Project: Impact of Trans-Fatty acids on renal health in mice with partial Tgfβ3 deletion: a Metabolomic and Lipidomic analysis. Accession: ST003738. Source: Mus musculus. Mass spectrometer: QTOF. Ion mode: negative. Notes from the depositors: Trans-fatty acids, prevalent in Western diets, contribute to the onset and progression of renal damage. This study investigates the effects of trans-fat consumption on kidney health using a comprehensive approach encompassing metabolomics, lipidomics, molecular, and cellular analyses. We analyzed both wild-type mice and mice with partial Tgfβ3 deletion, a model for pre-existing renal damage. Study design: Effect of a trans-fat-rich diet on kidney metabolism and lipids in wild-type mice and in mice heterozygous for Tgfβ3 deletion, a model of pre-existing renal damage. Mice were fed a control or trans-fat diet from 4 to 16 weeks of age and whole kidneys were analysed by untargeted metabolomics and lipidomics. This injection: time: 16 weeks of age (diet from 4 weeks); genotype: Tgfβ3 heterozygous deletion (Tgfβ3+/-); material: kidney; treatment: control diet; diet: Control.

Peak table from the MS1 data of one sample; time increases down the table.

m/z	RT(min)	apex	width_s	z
961.626	3.85	1.4e3	7	1
600.266	3.85	1.1e3	10	-
648.222	3.85	9.5e2	9	-
570.280	3.86	2.0e3	8	-
610.268	3.86	1.9e3	9	-
552.367	3.86	1.9e3	15	1
616.284	3.86	1.9e3	10	-
196.038	3.86	1.3e3	9	-
621.237	3.86	1.1e3	10	-
674.403	3.86	1.0e3	27	-
568.197	3.88	1.4e3	11	-
492.177	3.88	1.3e3	11	-
450.299	3.88	9.7e2	15	-
465.207	3.90	4.1e3	9	1
439.134	3.90	2.0e3	7	-
642.216	3.90	1.7e3	9	1
411.214	3.90	1.5e3	11	-
728.401	3.90	1.3e3	8	1
752.397	3.90	1.3e3	7	-
588.331	3.90	1.2e3	20	-
529.206	3.90	1.1e3	10	-
734.425	3.90	1.0e3	12	-
484.134	3.90	1.0e3	9	-
437.212	3.91	3.8e3	10	1
622.337	3.91	2.7e3	15	1
466.165	3.91	2.6e3	7	1
433.190	3.91	2.3e3	9	-
451.229	3.91	2.0e3	9	-
501.210	3.91	2.0e3	9	1
618.216	3.91	2.0e3	11	1
491.184	3.91	1.9e3	9	-
446.154	3.91	1.6e3	8	-
484.213	3.91	1.3e3	9	1
415.135	3.91	1.3e3	8	-
408.161	3.91	1.2e3	11	-
479.206	3.91	1.1e3	7	-
387.213	3.91	1.1e3	8	-
508.213	3.91	1.1e3	8	-
758.442	3.91	1.0e3	4	-
425.163	3.93	3.4e3	10	1
389.210	3.93	2.6e3	9	-
427.228	3.93	2.5e3	7	-
347.220	3.93	1.9e3	10	-
409.191	3.93	1.6e3	10	-
379.159	3.93	1.4e3	8	-
534.159	3.93	1.4e3	8	-
505.203	3.93	1.3e3	8	-
442.166	3.93	1.3e3	9	-
710.393	3.93	1.3e3	21	-
432.164	3.93	1.3e3	8	-
401.229	3.93	1.1e3	8	-
460.131	3.93	1.1e3	8	-
678.396	3.93	9.6e2	20	-
405.172	3.93	9.6e2	10	-
654.367	3.95	3.9e3	17	1
704.403	3.95	1.1e3	20	-
668.411	3.96	1.7e3	35	1
637.354	3.98	2.0e3	18	-
620.333	4.00	2.8e3	12	-
704.338	4.00	1.4e3	14	-
699.310	4.00	1.2e3	15	-
748.440	4.00	9.8e2	14	-
634.360	4.01	9.6e2	23	-
668.286	4.03	1.0e3	17	-
713.284	4.05	1.8e3	16	1
746.459	4.06	9.6e2	36	-
623.217	4.08	3.6e3	27	-
229.011	4.10	1.0e3	86	-
248.965	4.10	9.5e2	85	-
691.205	4.11	1.1e3	30	-
762.454	4.13	9.7e2	49	1
624.223	4.15	2.8e3	25	-
608.253	4.15	1.4e3	22	1
534.021	4.16	1.5e3	27	-
692.415	4.16	1.3e3	25	1
694.397	4.16	9.6e2	16	-
160.842	4.16	9.4e2	145	-
235.925	4.18	1.4e3	17	-
606.340	4.18	1.3e3	16	-
375.951	4.20	2.4e3	26	-
506.326	4.20	2.1e3	12	1
409.273	4.23	2.7e3	22	1
614.268	4.23	1.7e3	29	-
152.995	4.25	2.4e3	33	-
638.366	4.25	1.1e3	25	-
331.027	4.26	1.0e3	27	-
146.956	4.28	1.2e3	10	-
329.249	4.30	1.6e3	9	-
301.932	4.30	1.0e3	25	-
129.976	4.30	9.5e2	27	-
606.376	4.31	2.9e3	11	1
330.954	4.31	1.4e3	23	-
664.349	4.33	1.9e3	19	-
604.362	4.33	1.8e3	14	-
694.425	4.36	1.1e3	16	-
650.364	4.36	1.1e3	22	-
708.411	4.36	1.1e3	22	1
890.535	4.36	1.0e3	71	-
297.243	4.36	9.7e2	21	-
299.259	4.38	2.3e3	8	-
